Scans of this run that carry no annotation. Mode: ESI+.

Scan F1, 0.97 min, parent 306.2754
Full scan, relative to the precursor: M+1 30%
74.0626 : 1000, 73.0646 : 667, 200.2069 : 667, 306.2744 : 667, 146.0887 : 333, 172.1717 : 333, 173.0395 : 333, 177.9544 : 333, 204.1294 : 333, 210.1894 : 333, 215.1347 : 333, 218.1734 : 333, 219.0898 : 333, 244.2444 : 333, 260.0875 : 333, 260.2439 : 333, 261.1016 : 333, 264.1032 : 333

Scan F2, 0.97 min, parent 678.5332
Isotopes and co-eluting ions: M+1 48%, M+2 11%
184.0805 : 1000, 678.5286 : 345, 124.9996 : 24

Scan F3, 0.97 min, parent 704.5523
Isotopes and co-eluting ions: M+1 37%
184.0805 : 1000, 704.5527 : 737

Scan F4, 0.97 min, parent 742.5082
704.5490 : 1000, 184.0786 : 487

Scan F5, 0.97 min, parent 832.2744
184.0805 : 1000

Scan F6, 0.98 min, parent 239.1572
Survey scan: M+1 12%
45.0371 : 1000, 89.0629 : 667, 40.0169 : 333, 59.0478 : 333, 88.0433 : 333, 134.0707 : 333, 166.1891 : 333, 192.0612 : 333, 213.1215 : 333, 41.0422 : 286, 47.0221 : 286, 154.2007 : 286, 155.0692 : 286, 157.1042 : 286, 158.8795 : 286, 161.0801 : 286, 162.8812 : 286, 165.0985 : 286

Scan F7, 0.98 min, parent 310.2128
310.2101 : 1000, 168.0714 : 228, 193.1143 : 228, 254.1453 : 228, 59.0489 : 152, 107.0927 : 152, 136.0830 : 152, 180.0699 : 152, 57.0732 : 76, 78.9845 : 76, 88.0446 : 76, 89.0629 : 76, 91.0474 : 76, 95.0942 : 76, 101.0644 : 76, 111.0895 : 76, 114.0597 : 76, 118.0214 : 76

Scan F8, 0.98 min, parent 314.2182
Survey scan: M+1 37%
70.0700 : 1000, 141.1075 : 942, 146.1194 : 565, 252.1307 : 377, 69.0701 : 188, 86.0972 : 188, 91.0568 : 188, 95.1162 : 188, 109.8782 : 188, 123.0574 : 188, 133.0913 : 188, 136.0567 : 188, 157.1606 : 188, 158.0939 : 188, 169.1060 : 188, 187.0921 : 188, 204.1296 : 188, 217.1617 : 188

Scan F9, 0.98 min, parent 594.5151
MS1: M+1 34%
594.5143 : 1000, 314.1382 : 274, 56.9427 : 137, 105.9265 : 137, 156.0104 : 137, 184.0749 : 137, 223.8248 : 137, 255.8127 : 137, 281.1285 : 137, 304.7074 : 137, 313.8767 : 137, 407.4383 : 137, 448.6921 : 137, 502.5111 : 137, 505.2368 : 137, 514.4136 : 137, 532.0488 : 137, 538.3627 : 137

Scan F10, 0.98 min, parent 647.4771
184.0787 : 1000, 455.3041 : 1000, 594.5314 : 1000, 52.0563 : 500, 86.9194 : 500, 110.0300 : 500, 130.8520 : 500, 152.1292 : 500, 155.8507 : 500, 166.9219 : 500, 177.1007 : 500, 182.0365 : 500, 185.0792 : 500, 186.9576 : 500, 188.8571 : 500, 217.2176 : 500, 222.0894 : 500, 232.9334 : 500

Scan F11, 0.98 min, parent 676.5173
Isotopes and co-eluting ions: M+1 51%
184.0787 : 1000, 535.5035 : 104, 371.3462 : 27, 385.7831 : 27, 665.1532 : 27

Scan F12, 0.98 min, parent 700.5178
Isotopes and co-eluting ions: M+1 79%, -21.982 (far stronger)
184.0787 : 1000, 700.5153 : 562, 190.8963 : 113, 537.5054 : 113, 641.4500 : 113, 676.5098 : 113, 92.0788 : 56, 133.0896 : 56, 161.0961 : 56, 173.9893 : 56, 231.9221 : 56, 239.9935 : 56, 242.0882 : 56, 282.9837 : 56, 289.1638 : 56, 307.1976 : 56, 308.0085 : 56, 308.2330 : 56

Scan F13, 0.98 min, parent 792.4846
184.0806 : 1000, 651.5589 : 903, 650.5584 : 58, 86.0999 : 29, 528.3339 : 29, 603.5675 : 29, 649.5408 : 29, 733.4326 : 29, 765.4716 : 29, 775.5283 : 29

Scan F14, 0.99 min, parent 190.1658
46.0166 : 1000, 67.8931 : 1000, 69.0759 : 1000, 91.0568 : 1000, 99.9443 : 1000, 105.0720 : 1000, 109.0680 : 1000, 117.0691 : 1000, 130.1472 : 1000, 190.1630 : 1000, 43.9991 : 857, 53.9160 : 857, 54.9310 : 857, 57.0116 : 857, 60.0313 : 857, 63.0374 : 857, 63.9827 : 857, 66.9101 : 857

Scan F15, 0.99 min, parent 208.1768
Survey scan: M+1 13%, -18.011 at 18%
91.0568 : 1000, 193.1534 : 339, 59.0489 : 187, 69.0701 : 152, 120.0839 : 152, 117.0737 : 122, 178.1308 : 91, 190.1649 : 91, 192.1488 : 91, 57.0690 : 61, 65.0381 : 61, 106.0669 : 61, 131.0916 : 61, 43.0524 : 30, 77.0284 : 30, 92.0546 : 30, 96.0463 : 30, 98.0329 : 30

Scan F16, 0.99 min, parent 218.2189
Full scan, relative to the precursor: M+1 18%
145.0833 : 1000, 70.0664 : 523, 88.0789 : 523, 102.0927 : 523, 71.0877 : 349, 144.0879 : 349, 146.0650 : 349, 147.0587 : 349, 193.1514 : 349, 200.2090 : 349, 208.1814 : 349, 42.0340 : 174, 43.0533 : 174, 45.0371 : 174, 57.0711 : 174, 58.9949 : 174, 68.0414 : 174, 85.0313 : 174

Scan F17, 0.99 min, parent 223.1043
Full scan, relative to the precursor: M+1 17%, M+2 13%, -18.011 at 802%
149.0285 : 1000, 88.0486 : 264, 112.0559 : 264, 41.0395 : 132, 57.0721 : 132, 59.0499 : 132, 69.0701 : 132, 70.0158 : 132, 81.0740 : 132, 119.0773 : 132, 120.0469 : 132, 121.0406 : 132, 191.0070 : 132, 207.0393 : 132, 218.2213 : 132, 43.0192 : 113, 43.9497 : 113, 51.9995 : 113

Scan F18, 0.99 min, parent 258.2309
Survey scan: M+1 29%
117.0752 : 1000, 84.0853 : 750, 91.0581 : 750, 57.0721 : 500, 69.0712 : 500, 86.0972 : 500, 42.0340 : 250, 52.0715 : 250, 58.0670 : 250, 70.0700 : 250, 105.0778 : 250, 131.0900 : 250, 149.0320 : 250, 159.1223 : 250, 160.1166 : 250, 176.1164 : 250, 215.0998 : 250, 215.9250 : 250

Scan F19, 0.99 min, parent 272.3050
75.0285 : 1000, 272.3059 : 575, 254.2573 : 460, 67.0562 : 345, 95.0860 : 345, 57.0711 : 230, 69.0724 : 230, 86.0959 : 230, 97.0696 : 230, 104.1119 : 230, 117.0767 : 230, 198.1384 : 230, 236.2440 : 230, 41.0404 : 115, 43.0515 : 115, 47.9820 : 115, 55.0571 : 115, 56.0543 : 115

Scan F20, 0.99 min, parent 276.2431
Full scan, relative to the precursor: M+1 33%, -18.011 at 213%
84.0827 : 1000, 117.0722 : 899, 105.0734 : 828, 258.2347 : 676, 91.0568 : 578, 86.0985 : 385, 57.0711 : 260, 119.0911 : 260, 159.1170 : 260, 202.1685 : 260, 81.0689 : 195, 106.0901 : 195, 129.0704 : 195, 143.0893 : 195, 43.0589 : 130, 55.0560 : 130, 69.0759 : 130, 70.0676 : 130

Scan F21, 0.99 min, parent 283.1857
276.2884 : 1000, 91.0568 : 500, 258.2257 : 500, 43.0616 : 250, 57.0668 : 250, 72.0447 : 250, 81.0462 : 250, 83.0882 : 250, 84.0595 : 250, 85.9017 : 250, 89.0643 : 250, 93.0795 : 250, 96.0656 : 250, 100.1200 : 250, 105.0706 : 250, 109.0694 : 250, 117.0844 : 250, 119.0895 : 250

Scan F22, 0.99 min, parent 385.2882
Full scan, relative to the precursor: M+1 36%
79.0557 : 1000, 81.0689 : 500, 93.0727 : 500, 95.0846 : 500, 105.0706 : 500, 43.0119 : 250, 69.0584 : 250, 91.0568 : 250, 119.0865 : 250, 121.0592 : 250, 131.0916 : 250, 135.1044 : 250, 190.1921 : 250, 208.9181 : 250, 213.1646 : 250, 225.1724 : 250, 248.9585 : 250, 259.7999 : 250

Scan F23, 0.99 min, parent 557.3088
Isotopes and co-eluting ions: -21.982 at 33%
385.2975 : 1000, 557.3022 : 500, 63.0865 : 250, 86.9417 : 250, 87.0492 : 250, 104.9381 : 250, 163.1253 : 250, 215.0338 : 250, 268.0026 : 250, 293.2383 : 250, 306.3533 : 250, 391.4543 : 250, 396.7328 : 250, 428.2731 : 250, 486.5850 : 250, 364.7622 : 214, 365.3691 : 214, 366.6893 : 214

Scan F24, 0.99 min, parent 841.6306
700.5563 : 1000, 184.0730 : 600, 103.0406 : 400, 647.8549 : 400, 179.1207 : 200, 185.0868 : 200, 189.1527 : 200, 192.1644 : 200, 216.8181 : 200, 237.2343 : 200, 245.7734 : 200, 254.2215 : 200, 263.7769 : 200, 285.9370 : 200, 292.0243 : 200, 293.1397 : 200, 303.1639 : 200, 309.1293 : 200

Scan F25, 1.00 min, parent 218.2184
145.0798 : 1000, 70.0664 : 474, 88.0775 : 353, 43.0561 : 224, 144.0862 : 224, 147.0603 : 179, 55.0550 : 135, 106.0915 : 135, 200.2169 : 135, 41.0395 : 90, 44.0522 : 90, 57.0700 : 90, 58.9981 : 90, 84.0556 : 90, 95.0873 : 90, 102.0955 : 90, 117.0615 : 90, 118.0718 : 90

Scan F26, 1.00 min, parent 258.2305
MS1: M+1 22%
84.0840 : 1000, 70.0664 : 791, 117.0752 : 777, 144.0862 : 577, 91.0541 : 402, 105.0734 : 371, 57.0700 : 306, 129.0752 : 245, 81.0740 : 183, 86.0985 : 183, 223.9824 : 183, 58.9938 : 122, 67.0562 : 122, 98.0593 : 122, 100.1143 : 122, 119.0956 : 122, 125.0028 : 122, 132.0847 : 122

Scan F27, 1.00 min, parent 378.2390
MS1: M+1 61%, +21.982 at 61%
179.1206 : 1000, 57.0721 : 667, 73.0298 : 667, 135.0880 : 667, 157.0812 : 667, 182.1332 : 667, 254.1541 : 667, 254.9344 : 667, 284.8804 : 667, 113.9291 : 333, 121.0529 : 333, 133.0928 : 333, 134.8757 : 333, 139.1842 : 333, 144.0069 : 333, 145.8850 : 333, 146.0769 : 333, 153.1083 : 333

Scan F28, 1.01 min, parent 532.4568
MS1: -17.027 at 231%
143.0170 : 1000, 105.0028 : 355, 329.2254 : 200, 161.0283 : 156, 55.0206 : 124, 71.0877 : 124, 89.0045 : 124, 115.0223 : 124, 123.0121 : 93, 73.0322 : 62, 83.0882 : 62, 106.0061 : 62, 111.1176 : 62, 123.1525 : 62, 127.0839 : 62, 133.0896 : 62, 223.7637 : 62, 312.8119 : 62

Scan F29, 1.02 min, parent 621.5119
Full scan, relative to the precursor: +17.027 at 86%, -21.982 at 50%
621.5039 : 1000, 53.9820 : 112, 98.9311 : 112, 103.1305 : 112, 119.0864 : 112, 135.1223 : 112, 153.1675 : 112, 184.0882 : 112, 185.0868 : 112, 203.0006 : 112, 217.9016 : 112, 259.7794 : 112, 282.8654 : 112, 311.0124 : 112, 315.1951 : 112, 316.2039 : 112, 328.6901 : 112, 331.1662 : 112

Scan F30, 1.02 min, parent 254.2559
59.0510 : 1000, 87.0466 : 603, 73.0310 : 449, 45.0342 : 269, 55.0540 : 269, 57.0700 : 269, 95.0860 : 269, 254.2551 : 269, 43.0561 : 179, 56.0522 : 179, 67.0562 : 179, 69.0782 : 179, 81.0727 : 179, 89.0603 : 179, 91.0581 : 179, 117.0372 : 179, 138.0244 : 179, 151.0495 : 179

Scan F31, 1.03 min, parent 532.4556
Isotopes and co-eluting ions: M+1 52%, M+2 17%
143.0204 : 1000, 105.0029 : 214, 85.1039 : 125, 329.2204 : 125, 89.0112 : 75, 115.0268 : 75, 161.0337 : 75, 55.0206 : 50, 71.0865 : 50, 73.0286 : 50, 81.9113 : 50, 98.1067 : 50, 99.1171 : 50, 102.0700 : 50, 106.0047 : 50, 112.1184 : 50, 113.1340 : 50, 133.0929 : 50

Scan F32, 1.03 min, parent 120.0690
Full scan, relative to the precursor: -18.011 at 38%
60.0466 : 1000, 42.0340 : 391, 43.0211 : 53, 56.0501 : 36, 70.0288 : 36, 74.0627 : 36

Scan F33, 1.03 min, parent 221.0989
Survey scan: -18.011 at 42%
107.0534 : 1000, 158.0674 : 1000, 130.0735 : 750, 132.0508 : 750, 157.0795 : 750, 60.0477 : 500, 115.0510 : 500, 175.0921 : 500, 59.0467 : 250, 67.0596 : 250, 69.0163 : 250, 74.0276 : 250, 108.9330 : 250, 110.1273 : 250, 133.9698 : 250, 135.1812 : 250, 145.0477 : 250, 146.0684 : 250

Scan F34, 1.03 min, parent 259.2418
70.0641 : 1000, 111.1221 : 750, 46.9296 : 500, 82.0042 : 500, 41.0179 : 250, 69.0747 : 250, 73.0731 : 250, 78.0158 : 250, 84.0788 : 250, 85.0676 : 250, 86.0972 : 250, 92.0626 : 250, 99.0779 : 250, 104.8517 : 250, 105.0763 : 250, 107.0490 : 250, 109.0225 : 250, 117.0707 : 250

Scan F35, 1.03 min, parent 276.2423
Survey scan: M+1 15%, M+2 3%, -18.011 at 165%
258.2279 : 1000, 91.0541 : 782, 117.0722 : 622, 84.0840 : 540, 105.0734 : 489, 119.0926 : 210, 86.0972 : 177, 57.0700 : 142, 100.1158 : 142, 129.0736 : 142, 132.0831 : 142, 159.1223 : 142, 202.1745 : 142, 88.0789 : 107, 106.0857 : 107, 131.0884 : 107, 42.0340 : 71, 43.0552 : 71

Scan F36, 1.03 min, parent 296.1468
150.0820 : 1000, 258.2347 : 800, 87.0439 : 600, 149.0234 : 600, 174.1302 : 400, 276.3070 : 400, 43.0174 : 200, 56.9968 : 200, 59.0553 : 200, 69.0689 : 200, 89.0616 : 200, 91.0568 : 200, 98.0844 : 200, 102.0927 : 200, 103.0406 : 200, 105.0720 : 200, 129.0752 : 200, 133.0588 : 200

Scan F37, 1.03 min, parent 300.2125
89.0616 : 1000, 45.0352 : 826, 133.0896 : 420, 282.2890 : 305, 56.0511 : 155, 69.0701 : 155, 95.0901 : 155, 264.2815 : 155, 70.0676 : 116, 81.0727 : 116, 83.0882 : 116, 86.0620 : 116, 93.0727 : 116, 43.0552 : 78, 55.0602 : 78, 57.0700 : 78, 60.0422 : 78, 67.0562 : 78

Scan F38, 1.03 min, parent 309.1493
193.1124 : 1000, 45.0323 : 400, 83.0857 : 400, 89.0656 : 400, 117.0402 : 400, 122.0772 : 400, 123.0808 : 400, 124.0947 : 400, 175.1052 : 400, 230.0894 : 400, 59.0510 : 200, 69.0736 : 200, 71.0853 : 200, 82.0678 : 200, 95.8742 : 200, 98.9842 : 200, 111.0850 : 200, 133.0848 : 200

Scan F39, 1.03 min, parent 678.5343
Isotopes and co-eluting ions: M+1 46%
184.0787 : 1000, 678.5327 : 367, 86.0985 : 20

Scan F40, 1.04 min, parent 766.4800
625.5433 : 1000, 184.0768 : 275, 678.5437 : 180, 339.3051 : 40, 330.2948 : 24, 624.5209 : 24

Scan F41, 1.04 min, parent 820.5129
625.5504 : 1000, 184.0768 : 552, 766.5878 : 397, 679.5984 : 164, 339.2921 : 98, 185.0792 : 66, 287.2527 : 66, 498.3549 : 66, 703.4830 : 66, 793.5211 : 66, 803.5526 : 66, 161.0658 : 33, 178.8706 : 33, 180.1812 : 33, 204.0352 : 33, 205.9064 : 33, 265.2649 : 33, 305.7436 : 33

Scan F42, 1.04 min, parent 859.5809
184.0768 : 1000, 820.6334 : 700, 649.4656 : 191, 676.5720 : 191, 679.5837 : 191, 800.5198 : 191, 802.5769 : 191, 173.1098 : 95, 174.9471 : 95, 176.8539 : 95, 185.0811 : 95, 203.8526 : 95, 218.8300 : 95, 239.0430 : 95, 239.2517 : 95, 299.8305 : 95, 313.3765 : 95, 320.0894 : 95

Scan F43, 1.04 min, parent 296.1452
150.0803 : 1000, 149.0285 : 547, 59.0521 : 303, 87.0479 : 174, 101.0630 : 174, 136.0649 : 139, 57.0711 : 104, 69.0350 : 104, 40.0223 : 70, 43.0192 : 70, 55.0539 : 70, 61.0285 : 70, 67.0562 : 70, 77.0049 : 70, 89.0602 : 70, 97.0350 : 70, 100.0441 : 70, 109.0503 : 70

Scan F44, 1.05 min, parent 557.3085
385.2863 : 1000, 293.2358 : 264, 372.2539 : 198, 93.0740 : 132, 94.8737 : 132, 98.9856 : 132, 103.0434 : 132, 121.1040 : 132, 129.0592 : 132, 159.1187 : 132, 173.0266 : 132, 173.1357 : 132, 227.1866 : 132, 279.1033 : 132, 311.2603 : 132, 324.2490 : 132, 326.7541 : 132, 335.1757 : 132

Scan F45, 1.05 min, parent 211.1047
211.1074 : 1000, 194.0744 : 73, 184.0977 : 45, 167.0653 : 36, 59.0499 : 27, 91.0554 : 27, 40.9909 : 18, 73.0334 : 18, 87.0452 : 18, 95.0860 : 18, 107.0897 : 18, 112.0767 : 18, 123.0574 : 18, 148.0470 : 18, 168.0622 : 18, 171.0763 : 18, 196.0883 : 18, 42.0349 : 9

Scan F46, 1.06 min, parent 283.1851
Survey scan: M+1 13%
45.0352 : 1000, 89.0616 : 925, 57.0700 : 340, 114.9635 : 340, 67.0573 : 223, 81.0714 : 223, 83.0869 : 223, 122.0741 : 223, 136.0682 : 223, 211.1053 : 223, 214.1176 : 223, 247.7824 : 223, 123.1213 : 117, 124.0634 : 117, 125.0641 : 117, 126.0783 : 117, 127.0491 : 117, 128.9810 : 117

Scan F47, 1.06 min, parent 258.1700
70.0664 : 1000, 144.0862 : 216, 117.0722 : 91, 84.0840 : 69, 91.0554 : 69, 100.1102 : 46, 119.0880 : 46, 136.0403 : 46, 157.0795 : 46, 161.1104 : 46, 43.0589 : 23, 55.9828 : 23, 57.0732 : 23, 58.9388 : 23, 69.0724 : 23, 72.0507 : 23, 75.0919 : 23, 78.9970 : 23

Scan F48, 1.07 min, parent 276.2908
276.2883 : 1000, 117.0737 : 455, 258.2302 : 396, 84.0801 : 280, 91.0554 : 262, 105.0720 : 188, 88.0762 : 186, 70.0652 : 183, 159.1240 : 113, 86.1011 : 93, 89.0802 : 93, 106.0886 : 93, 57.0721 : 74, 71.0711 : 74, 100.1144 : 74, 129.0736 : 74, 41.0377 : 56, 55.0581 : 56

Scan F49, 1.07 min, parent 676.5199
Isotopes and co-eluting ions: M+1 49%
184.0806 : 1000, 676.5206 : 350, 535.5067 : 29

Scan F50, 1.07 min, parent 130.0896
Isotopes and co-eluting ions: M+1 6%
70.0676 : 1000, 103.0577 : 25

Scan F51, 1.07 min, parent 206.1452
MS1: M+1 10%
70.0664 : 1000, 76.0766 : 336, 58.0670 : 244, 74.0252 : 101, 85.0662 : 101, 130.0718 : 101, 43.0211 : 68, 56.0164 : 68, 67.0550 : 68, 95.0531 : 68, 41.0368 : 34, 56.9003 : 34, 59.0532 : 34, 64.9146 : 34, 65.0256 : 34, 65.9765 : 34, 68.0507 : 34, 72.0638 : 34

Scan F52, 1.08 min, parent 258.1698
70.0652 : 1000, 144.0862 : 492, 76.0742 : 97, 117.0706 : 97, 91.0581 : 77, 105.0705 : 77, 57.0732 : 58, 84.0827 : 58, 119.0834 : 39, 129.0720 : 39, 130.0670 : 39, 157.0795 : 39, 159.1222 : 39, 161.1033 : 39, 241.0964 : 39

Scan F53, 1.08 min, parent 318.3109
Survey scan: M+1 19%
274.2853 : 1000, 256.2758 : 264, 318.3142 : 122, 88.0789 : 109, 106.0900 : 77, 70.0641 : 43, 102.0955 : 33, 230.2578 : 23

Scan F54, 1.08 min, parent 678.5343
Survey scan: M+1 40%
184.0787 : 1000, 678.5363 : 431

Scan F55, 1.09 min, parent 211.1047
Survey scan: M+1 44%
211.1074 : 1000, 194.0783 : 79, 184.0959 : 45, 167.0690 : 27, 59.0510 : 18, 94.0692 : 18, 168.0750 : 18, 183.0752 : 18, 96.9492 : 9, 100.0806 : 9, 100.9161 : 9, 104.0531 : 9, 106.9836 : 9, 108.0547 : 9, 109.0797 : 9, 110.0653 : 9, 111.1058 : 9, 113.0444 : 9

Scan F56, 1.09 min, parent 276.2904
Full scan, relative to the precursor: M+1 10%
276.2883 : 1000, 258.2776 : 224, 88.0763 : 188, 84.0840 : 124, 117.0722 : 107, 57.0700 : 97, 105.0705 : 97, 89.0788 : 81, 106.0915 : 79, 70.0664 : 72, 91.0554 : 71, 86.0985 : 60, 108.0941 : 51, 103.0948 : 42, 71.0687 : 40, 90.0791 : 40, 107.0927 : 40, 43.0561 : 32

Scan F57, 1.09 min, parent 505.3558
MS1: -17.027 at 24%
130.0895 : 1000, 276.2930 : 317, 126.9715 : 127, 308.8896 : 127, 376.2697 : 127, 447.3177 : 127, 456.2342 : 127, 151.9871 : 63, 152.1656 : 63, 157.0813 : 63, 157.8714 : 63, 160.8608 : 63, 164.9215 : 63, 173.0488 : 63, 176.0344 : 63, 177.9714 : 63, 187.0441 : 63, 202.1406 : 63

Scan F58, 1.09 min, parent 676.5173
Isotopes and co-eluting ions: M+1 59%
184.0768 : 1000, 676.5208 : 379, 535.4904 : 28

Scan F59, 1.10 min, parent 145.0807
62.9304 : 1000, 118.0703 : 196, 103.9557 : 156, 91.0568 : 117, 131.9652 : 117, 145.0782 : 117, 85.9695 : 78, 42.0349 : 39, 51.9235 : 39, 71.0557 : 39, 72.0447 : 39, 73.0851 : 39, 79.0895 : 39, 82.0347 : 39, 85.0779 : 39, 94.8956 : 39, 100.0849 : 39, 101.0771 : 39

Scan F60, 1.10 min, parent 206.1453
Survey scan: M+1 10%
76.0766 : 1000, 58.0649 : 372, 95.0504 : 316, 74.0264 : 199, 85.0688 : 180, 41.0413 : 108, 43.0192 : 108, 57.0711 : 108, 59.0489 : 108, 67.0550 : 108, 69.0701 : 108, 102.0601 : 108, 170.1218 : 108, 45.0333 : 72, 56.0154 : 72, 62.9304 : 72, 83.0511 : 72, 124.0807 : 72

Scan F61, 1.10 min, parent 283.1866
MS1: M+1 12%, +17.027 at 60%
274.2853 : 1000, 256.2759 : 164, 88.0789 : 112, 106.0886 : 67, 102.0941 : 29, 70.0664 : 29, 57.0700 : 27, 230.2493 : 21

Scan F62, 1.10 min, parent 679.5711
184.0806 : 1000, 185.0811 : 164

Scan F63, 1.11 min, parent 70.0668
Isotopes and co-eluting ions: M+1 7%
70.0687 : 1000, 43.0561 : 667, 41.0260 : 333, 42.0368 : 333, 44.1978 : 333, 52.7164 : 333, 63.9512 : 333, 68.0576 : 333, 45.0172 : 286, 45.9384 : 286, 46.9113 : 286, 48.0121 : 286, 48.9761 : 286, 53.7273 : 286, 54.1474 : 286, 55.1457 : 286, 55.8745 : 286, 56.5150 : 286

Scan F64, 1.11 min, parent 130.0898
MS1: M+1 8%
70.0664 : 1000, 103.0563 : 21

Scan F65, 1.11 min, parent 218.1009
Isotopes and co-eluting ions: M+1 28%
145.0798 : 1000, 70.0664 : 413, 118.0672 : 118, 130.0670 : 47, 147.0620 : 47, 91.0567 : 35, 128.0538 : 35, 41.0386 : 23, 44.0513 : 23, 58.9959 : 23, 67.0539 : 23, 74.0228 : 23, 86.9941 : 23, 88.0775 : 23, 95.0901 : 23, 106.0886 : 23, 114.1317 : 23, 133.0507 : 23

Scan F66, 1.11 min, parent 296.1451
150.0803 : 1000, 149.0302 : 386, 87.0465 : 309, 59.0488 : 232, 89.0602 : 232, 101.0615 : 232, 145.0832 : 232, 293.7655 : 154, 52.0461 : 77, 57.0753 : 77, 69.8959 : 77, 70.0629 : 77, 73.0178 : 77, 91.0594 : 77, 94.0092 : 77, 96.1083 : 77, 97.0239 : 77, 104.8804 : 77

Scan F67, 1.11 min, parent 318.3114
256.2713 : 1000, 318.3091 : 1000, 88.0789 : 274, 282.2701 : 111, 102.0969 : 92, 300.3051 : 88, 71.0865 : 77, 57.0711 : 46, 70.0640 : 46, 101.0601 : 46, 148.0915 : 46, 212.2544 : 46, 42.0103 : 31, 43.0570 : 31, 114.0747 : 31, 133.9763 : 31, 147.0842 : 31, 169.8652 : 31

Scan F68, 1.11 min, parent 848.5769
184.0805 : 1000, 678.5398 : 756, 104.1076 : 31, 193.8199 : 31, 390.9204 : 31, 534.0051 : 31, 702.6555 : 31, 705.5568 : 31, 793.0141 : 31, 801.4304 : 31, 830.6275 : 31, 831.6242 : 31

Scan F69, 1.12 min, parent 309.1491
193.1103 : 1000, 117.0402 : 533, 122.0756 : 333, 123.0839 : 177, 164.0761 : 127, 175.1032 : 127, 124.0884 : 76, 166.0894 : 76, 279.1643 : 76, 41.0386 : 51, 42.0459 : 51, 57.0700 : 51, 59.0542 : 51, 81.0423 : 51, 83.0523 : 51, 85.0701 : 51, 99.0821 : 51, 101.0601 : 51

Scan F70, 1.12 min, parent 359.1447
243.0993 : 1000, 285.1082 : 705, 185.0982 : 672, 44.0522 : 574, 104.0731 : 459, 73.0274 : 344, 117.0630 : 344, 342.1066 : 344, 45.0333 : 229, 67.0550 : 229, 86.0959 : 229, 88.0011 : 229, 99.0485 : 229, 100.1186 : 229, 114.0552 : 229, 115.0901 : 229, 129.0848 : 229, 141.1057 : 229

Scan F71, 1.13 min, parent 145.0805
62.9281 : 1000, 91.0554 : 201, 103.9613 : 201, 118.0672 : 201, 131.9651 : 151, 145.0781 : 151, 117.0615 : 101, 121.9731 : 101, 41.0386 : 50, 42.0313 : 50, 43.0026 : 50, 47.0664 : 50, 57.0710 : 50, 68.9778 : 50, 70.0052 : 50, 72.0435 : 50, 74.0989 : 50, 75.0066 : 50

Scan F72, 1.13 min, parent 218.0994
145.0798 : 1000, 118.0687 : 119, 147.0586 : 48, 117.0600 : 24, 128.0521 : 24, 130.0670 : 24, 144.0811 : 24

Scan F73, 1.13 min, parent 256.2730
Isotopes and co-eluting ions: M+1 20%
89.0616 : 1000, 45.0333 : 874, 145.0832 : 213, 133.0944 : 128, 60.0825 : 85, 168.0676 : 85, 239.0885 : 85, 43.0552 : 43, 45.9337 : 43, 54.0378 : 43, 54.9987 : 43, 57.0753 : 43, 58.0274 : 43, 70.0770 : 43, 91.0621 : 43, 102.0955 : 43, 107.0519 : 43, 108.0575 : 43

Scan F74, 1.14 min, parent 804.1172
184.0786 : 1000

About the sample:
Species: Homo sapiens
MS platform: ABI Sciex 6600 TripleTOF
Preparation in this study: Cells extracted with acetonitrile:methanol:water 2:2:1 with labeled internal standards, homogenized, sonicated, dried, reconstituted in 50% acetonitrile; HILIC (BEH Amide) UPLC with TripleTOF 6600 IDA, positive mode.
Strain: MCF-7
Material: breast cancer cells
Genotype: YEATS4 knockdown
Sample: chromatography: Reversed phase; ACQUITY UPLC BEH Amide (100 x 2.1mm,1.7um)
Project: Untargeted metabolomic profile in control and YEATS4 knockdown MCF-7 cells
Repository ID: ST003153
